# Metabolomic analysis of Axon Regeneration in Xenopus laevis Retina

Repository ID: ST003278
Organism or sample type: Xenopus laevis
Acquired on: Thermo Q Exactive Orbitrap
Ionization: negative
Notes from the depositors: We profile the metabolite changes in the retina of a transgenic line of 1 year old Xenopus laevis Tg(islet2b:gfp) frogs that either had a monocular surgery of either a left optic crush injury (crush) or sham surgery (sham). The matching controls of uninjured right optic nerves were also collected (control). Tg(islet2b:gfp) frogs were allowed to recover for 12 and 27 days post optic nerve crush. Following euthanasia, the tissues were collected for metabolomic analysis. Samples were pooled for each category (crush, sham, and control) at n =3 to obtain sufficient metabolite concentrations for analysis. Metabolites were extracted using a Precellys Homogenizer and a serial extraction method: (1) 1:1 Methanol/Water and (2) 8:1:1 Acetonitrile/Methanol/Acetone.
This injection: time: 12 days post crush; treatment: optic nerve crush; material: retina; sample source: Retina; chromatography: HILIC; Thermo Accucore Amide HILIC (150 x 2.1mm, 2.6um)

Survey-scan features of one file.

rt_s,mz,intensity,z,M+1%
249,178.880,2.9e3,-,-
250,189.931,3.8e4,-,-
250,191.855,6.5e3,-,-
250,238.858,3.3e3,-,-
252,391.189,5.5e4,1,25
252,260.141,4.3e4,1,16
252,156.056,3.6e4,1,19
252,307.961,3.0e4,-,-
252,305.963,2.7e4,-,-
252,180.899,2.5e4,-,-
252,345.183,2.5e4,1,26
252,126.935,2.5e4,-,-
252,150.041,2.4e4,-,-
252,114.016,1.9e4,-,-
252,182.988,1.8e4,-,-
252,159.869,1.7e4,-,-
252,90.993,1.5e4,-,-
252,128.932,1.5e4,-,-
252,172.063,1.4e4,-,-
252,195.803,1.4e4,-,-
252,162.902,1.3e4,-,-
252,91.011,1.3e4,-,-
252,129.055,1.2e4,-,-
252,132.869,1.2e4,-,-
252,107.985,1.2e4,-,-
252,172.094,1.1e4,-,-
252,309.101,1.1e4,-,-
252,204.944,1.1e4,-,-
252,224.803,9.8e3,-,-
252,157.967,9.5e3,-,-
252,203.947,8.2e3,-,-
252,140.985,8.0e3,-,-
252,87.714,6.9e3,-,-
252,135.912,6.4e3,-,-
252,243.755,6.3e3,-,-
252,91.876,6.1e3,-,-
252,172.027,5.8e3,-,-
252,158.071,5.7e3,-,-
252,308.171,5.6e3,-,-
252,91.013,4.1e3,-,-
252,227.130,3.6e3,-,-
253,155.970,2.3e4,-,-
253,299.866,1.3e4,-,-
253,179.841,1.0e4,-,-
253,241.758,8.4e3,-,-
253,789.444,7.7e3,-,-
254,195.805,5.0e4,-,-
254,170.870,4.9e4,-,-
254,232.109,4.5e4,1,19
254,125.898,4.1e4,1,11
254,135.970,3.3e4,-,-
254,248.960,3.2e4,-,-
254,206.012,3.0e4,-,-
254,328.128,2.9e4,-,-
254,256.822,2.8e4,-,-
254,199.799,2.8e4,-,-
254,300.097,2.3e4,-,-
254,261.813,2.0e4,-,-
254,293.089,1.8e4,-,-
254,297.869,1.8e4,-,-
254,316.948,1.7e4,-,-
254,197.780,1.7e4,-,-
254,219.845,1.6e4,-,-
254,181.899,1.5e4,-,-
254,264.135,1.3e4,-,-
254,208.069,1.3e4,-,-
254,159.859,1.3e4,-,-
254,145.941,1.2e4,-,-
254,321.103,1.2e4,-,-
254,89.023,1.2e4,-,-
254,352.073,1.1e4,-,-
254,293.176,1.1e4,-,-
254,182.022,1.1e4,-,-
254,153.991,1.1e4,-,-
254,318.087,1.0e4,-,-
254,110.999,1.0e4,-,-
254,425.204,1.0e4,-,-
254,119.993,9.6e3,-,-
254,195.837,9.5e3,-,-
254,121.003,9.5e3,-,-
254,422.230,9.2e3,-,-
254,199.775,8.3e3,-,-
254,174.864,7.9e3,-,-
254,129.975,7.0e3,-,-
254,131.035,6.6e3,-,-
254,138.019,6.6e3,-,-
254,145.050,5.8e3,-,-
254,183.920,5.7e3,-,-
254,117.020,5.6e3,-,-
254,260.104,5.2e3,-,-
254,173.867,5.0e3,-,-
254,157.063,4.0e3,-,-
254,149.950,3.5e3,-,-
255,68.994,4.6e4,-,-
255,386.075,3.5e4,-,-
255,336.078,3.0e4,-,-
255,199.809,2.6e4,-,-
255,252.109,2.4e4,-,-
255,194.988,2.4e4,-,-
255,197.801,2.0e4,-,-
